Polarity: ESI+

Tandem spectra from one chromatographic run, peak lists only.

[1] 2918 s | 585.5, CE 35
strong (>30%): 493.4 567.4
medium (5-30%): 307.2 309.4 333.4 335.2 337.3 461.3 475.3 487.4 501.5 511.4 515.3 529.5 531.3 549.4
weak (<5%): 213.2 227.3 241.1 253.4 281.3 317.4 341.2 351.3 355.3 377.4 383.4 395.4 409.4 421.4 443.5 447.2 473.5 483.5 489.4 503.5

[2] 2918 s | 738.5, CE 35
strong (>30%): 597.4

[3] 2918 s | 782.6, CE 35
strong (>30%): 335.4 393.6 398.8 469.6 500.2 502.3 504.5 505.4 518.3 522.3 544.6 587.4 588.7 589.5 641.2 642.8 651.9 763.6
medium (5-30%): 235.4 252.9 303.2 325.6 331.4 337.4 486.8 491.6 494.5 571.6 599.7 620.4 625.4 668.3 707.6 738.5 764.5 765.9

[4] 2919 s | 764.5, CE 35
strong (>30%): 585.4 595.3
medium (5-30%): 335.3 493.4 567.4 623.4 729.0
weak (<5%): 307.3 309.3 423.5 447.3 457.3 461.4 501.3

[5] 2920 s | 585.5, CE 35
strong (>30%): 493.5 567.4
medium (5-30%): 241.3 309.3 337.2 355.4 381.4 395.3 409.4 423.5 447.4 449.3 461.4 473.3 475.4 487.4 501.4 511.4 515.4 529.4 549.5
weak (<5%): 217.3 227.3 261.1 299.4 307.3 323.2 335.3 377.3 405.3 419.5 433.5 437.5 443.3 483.2 489.2

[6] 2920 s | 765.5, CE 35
strong (>30%): 585.4 586.4 595.4 596.5
medium (5-30%): 335.3 567.4 568.4 624.5
weak (<5%): 244.2 267.3 305.4 307.3 333.2 419.2 469.2 475.4 487.0 493.5 502.2 540.6 584.0 623.6 626.4 648.5 655.4 729.2 747.6

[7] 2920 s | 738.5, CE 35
strong (>30%): 597.4

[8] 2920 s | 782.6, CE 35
strong (>30%): 335.4 341.2 500.5 504.2 518.0 588.6 589.5 620.5 641.3
medium (5-30%): 307.4 311.5 319.4 334.7 337.4 428.5 451.4 456.2 469.1 502.6 505.1 520.3 522.6 533.4 571.5 684.7 707.2 735.9 746.2 764.2 766.5
weak (<5%): 584.7 615.1 698.7 763.6

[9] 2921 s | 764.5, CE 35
strong (>30%): 585.4 595.4
medium (5-30%): 335.3 567.5 623.4 729.3
weak (<5%): 307.3 461.4 475.2 486.9 493.4 515.4 728.6 746.8

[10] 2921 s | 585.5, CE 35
strong (>30%): 493.4 511.4 567.4
medium (5-30%): 297.3 307.4 309.2 315.1 335.2 395.3 475.4 487.5 501.3 515.4 529.5 549.4
weak (<5%): 199.2 213.2 215.2 241.3 257.4 327.3 333.2 337.3 339.0 347.4 351.3 369.3 381.3 405.3 423.4 435.2 437.3 443.3 479.4 503.5 557.5

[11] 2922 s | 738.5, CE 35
strong (>30%): 597.4

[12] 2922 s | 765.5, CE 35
strong (>30%): 585.3 595.4 596.4
medium (5-30%): 487.2 553.9 567.4 568.4 586.4 623.7 624.5 729.4 746.4
weak (<5%): 297.4 305.3 307.1 309.4 333.1 335.3 337.5 453.2 473.2 493.5 501.5 503.5 511.4 512.6 515.3 603.7 747.5

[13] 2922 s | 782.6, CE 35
strong (>30%): 337.4 408.7 500.2 502.4 504.4 522.3 569.2 571.4 588.1 589.4 642.8
medium (5-30%): 232.9 244.2 261.1 289.3 317.4 333.2 334.3 335.4 409.3 441.4 455.5 469.1 474.5 505.6 518.2 520.4 552.9 566.8 586.7 671.5 735.7 739.7 763.7 764.4 765.6

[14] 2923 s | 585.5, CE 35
strong (>30%): 493.3 567.4
medium (5-30%): 307.4 309.3 335.2 337.3 447.4 461.4 473.4 475.3 487.4 489.3 511.4 515.4 529.5 549.4
weak (<5%): 243.3 255.3 281.3 297.3 311.3 313.2 339.3 341.3 355.3 359.4 365.2 373.3 381.2 395.3 397.5 409.4 433.4 457.4 543.4 557.3

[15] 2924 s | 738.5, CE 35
strong (>30%): 597.4

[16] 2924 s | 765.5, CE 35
strong (>30%): 585.4 586.5 595.3 596.4
medium (5-30%): 307.3 335.4 487.2 567.5 568.4 623.5 624.4 626.7 706.5 729.9 746.8
weak (<5%): 308.9 313.1 317.3 336.7 379.2 421.3 433.5 444.6 447.3 450.7 457.2 469.2 476.5 493.5 515.6 553.3 597.8 625.5 687.5 719.6 751.2

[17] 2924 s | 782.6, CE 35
strong (>30%): 317.1 500.2 503.6 504.3 518.5 520.6 571.4 589.5 641.5 642.7 671.3
medium (5-30%): 311.1 335.3 347.0 353.3 445.5 461.4 484.6 491.3 495.1 497.7 502.3 505.3 522.5 531.2 569.3 573.2 587.6 588.5 613.3 648.9 670.3 672.1 696.3 744.5 764.4

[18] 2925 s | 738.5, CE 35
strong (>30%): 597.4

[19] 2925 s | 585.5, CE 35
strong (>30%): 493.4 567.4
medium (5-30%): 309.3 335.4 337.4 383.3 395.2 447.3 461.4 473.4 475.4 487.4 489.2 501.4 511.5 515.4 529.4 549.4
weak (<5%): 197.3 213.3 241.3 259.3 269.4 297.2 307.3 315.3 327.3 351.4 355.3 401.4 409.3 419.3 423.5 433.4 459.4 497.3

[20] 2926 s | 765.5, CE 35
strong (>30%): 585.4 586.4 595.3 596.4
medium (5-30%): 335.3 567.4 568.3 623.4 624.4
weak (<5%): 233.3 261.4 262.4 299.3 305.3 307.2 319.3 333.3 337.3 353.1 360.3 378.2 387.3 457.5 475.3 476.3 493.3 494.5 597.3 601.5 603.4 655.1 729.4 730.3 747.3

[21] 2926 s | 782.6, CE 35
strong (>30%): 500.2 504.5 522.6 571.4 589.4
medium (5-30%): 261.2 309.5 311.3 337.3 339.5 407.9 469.2 472.7 480.3 491.1 492.3 497.5 502.5 515.4 518.5 521.9 532.5 540.5 556.4 570.4 575.3 587.5 588.7 599.7 643.0 672.4 691.9 726.3 739.5 750.5 765.5

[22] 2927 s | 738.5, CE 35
strong (>30%): 597.4

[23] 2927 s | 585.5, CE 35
strong (>30%): 493.4 567.4
medium (5-30%): 213.3 215.2 283.2 285.4 305.2 309.3 313.3 335.3 337.3 351.3 381.4 395.3 405.3 443.4 447.3 457.4 459.3 461.4 473.4 475.3 487.4 489.5 501.3 511.3 515.2 529.3 549.5
weak (<5%): 227.2 231.3 355.4 407.3 423.4 449.4 539.4

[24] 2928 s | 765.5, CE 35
strong (>30%): 585.4 586.5 595.3 596.4
medium (5-30%): 332.9 335.3 337.3 378.3 475.4 493.3 554.0 567.5 568.5 584.8 603.2 623.3 624.5 712.1 729.2 730.5 747.3
weak (<5%): 305.0 307.4 312.4 323.6 468.9 483.5 519.6 539.2 540.7 552.6 598.4 630.4 646.3 649.3 650.8

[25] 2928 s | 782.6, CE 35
strong (>30%): 311.3 335.4 500.4 504.4 522.4 571.5 589.4 642.8 707.9 736.8
medium (5-30%): 250.3 291.7 309.5 317.4 337.6 348.9 408.3 409.5 439.4 440.2 491.6 497.5 502.3 520.4 525.3 588.5 599.4 607.9 610.6 637.9 640.3 641.2 672.2 723.4 762.7 764.3

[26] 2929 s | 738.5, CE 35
strong (>30%): 597.4

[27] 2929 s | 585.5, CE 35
strong (>30%): 493.4 567.4
medium (5-30%): 309.2 323.3 333.3 335.3 337.3 381.3 433.3 443.3 461.3 473.4 475.4 487.3 501.4 511.4 515.3 529.4 549.5
weak (<5%): 185.4 201.3 213.2 215.2 225.3 231.3 267.2 311.2 327.4 347.4 377.2 417.3 419.3 457.3 469.3 489.4 531.5

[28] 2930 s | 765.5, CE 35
strong (>30%): 585.4 586.5 595.3 596.5
medium (5-30%): 493.4 567.4 605.5 623.5 624.4 729.3 730.3 746.8
weak (<5%): 243.2 303.2 307.2 308.1 311.4 335.4 336.5 382.3 405.4 421.4 488.6 489.4 530.5 552.8 557.7 568.4 589.6 591.2 597.6 598.5 653.0 711.1 715.5 719.4

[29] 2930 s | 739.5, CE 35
strong (>30%): 598.4
medium (5-30%): 597.5

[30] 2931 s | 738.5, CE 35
strong (>30%): 597.4

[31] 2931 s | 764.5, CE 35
strong (>30%): 585.4 595.4
medium (5-30%): 307.3 335.3 475.2 493.4 511.2 567.4 569.4 622.3 623.4 729.3 746.7
weak (<5%): 257.3 281.2 305.2 337.3 381.3 387.3 443.2 464.3 485.4 487.5 489.2 491.1 529.2 597.2 598.8 702.3 704.0 721.5 728.4 745.4

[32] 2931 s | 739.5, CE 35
strong (>30%): 597.5 598.4

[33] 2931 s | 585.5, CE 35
strong (>30%): 493.4 567.5
medium (5-30%): 213.3 227.2 267.3 307.4 335.5 337.3 369.5 461.4 473.3 475.4 487.5 489.4 501.3 511.4 515.5 529.5 549.3
weak (<5%): 241.3 271.4 285.2 295.3 305.2 309.3 313.3 323.5 345.4 351.2 379.4 381.3 423.5 435.4 443.2 497.5 543.3

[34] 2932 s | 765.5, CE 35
strong (>30%): 585.5 586.4 595.2 596.3
medium (5-30%): 307.8 313.3 470.4 487.2 497.1 510.2 549.7 554.0 566.9 567.9 597.4 623.6 624.4 654.2 697.9 703.6 729.8 730.5
weak (<5%): 242.5 259.3 261.2 289.2 410.1 461.4 491.4 493.5 498.3 515.3 516.0 568.6 587.3 716.7

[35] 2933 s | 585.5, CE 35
strong (>30%): 493.4 567.4
medium (5-30%): 215.4 227.3 309.2 335.3 337.4 355.4 395.4 461.3 473.4 475.4 487.4 501.4 511.3 515.4 529.3 549.3
weak (<5%): 199.3 213.3 241.2 267.2 295.4 297.3 307.3 313.4 381.3 383.3 391.3 405.4 409.4 447.5 449.3 457.3 459.3 483.3

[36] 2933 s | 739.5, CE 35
strong (>30%): 598.4
medium (5-30%): 597.4

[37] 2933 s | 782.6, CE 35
strong (>30%): 311.1 335.2 500.4 504.2 571.4 589.3 643.6
medium (5-30%): 234.6 241.2 261.2 287.3 290.2 299.1 308.9 351.3 362.4 427.2 433.3 453.4 469.8 497.6 499.7 502.2 505.8 513.1 522.1 522.7 534.9 552.5 598.5 599.5 624.5 641.3 698.7 739.3 764.4

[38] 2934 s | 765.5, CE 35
strong (>30%): 585.7 586.5 595.4 596.5
medium (5-30%): 513.6 553.7 568.5 598.7 624.5 730.2 747.4
weak (<5%): 227.2 308.0 313.4 333.0 336.1 395.2 407.4 448.5 449.4 455.4 458.1 494.6 515.4 516.5 555.5 567.4 580.4 622.8 623.4 628.2 654.5 672.3 694.4 739.5 744.2

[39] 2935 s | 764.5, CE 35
strong (>30%): 585.4 595.3
medium (5-30%): 337.3 461.2 493.6 567.3 623.5 625.5 729.1 746.5
weak (<5%): 305.3 306.8 309.2 335.3 336.3 348.1 405.4 425.2 449.5 469.2 475.6 484.6 486.4 487.2 500.8 501.7 515.5 540.4 597.3 598.4 633.7 654.8 714.5 744.7

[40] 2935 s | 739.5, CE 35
strong (>30%): 597.4 598.4
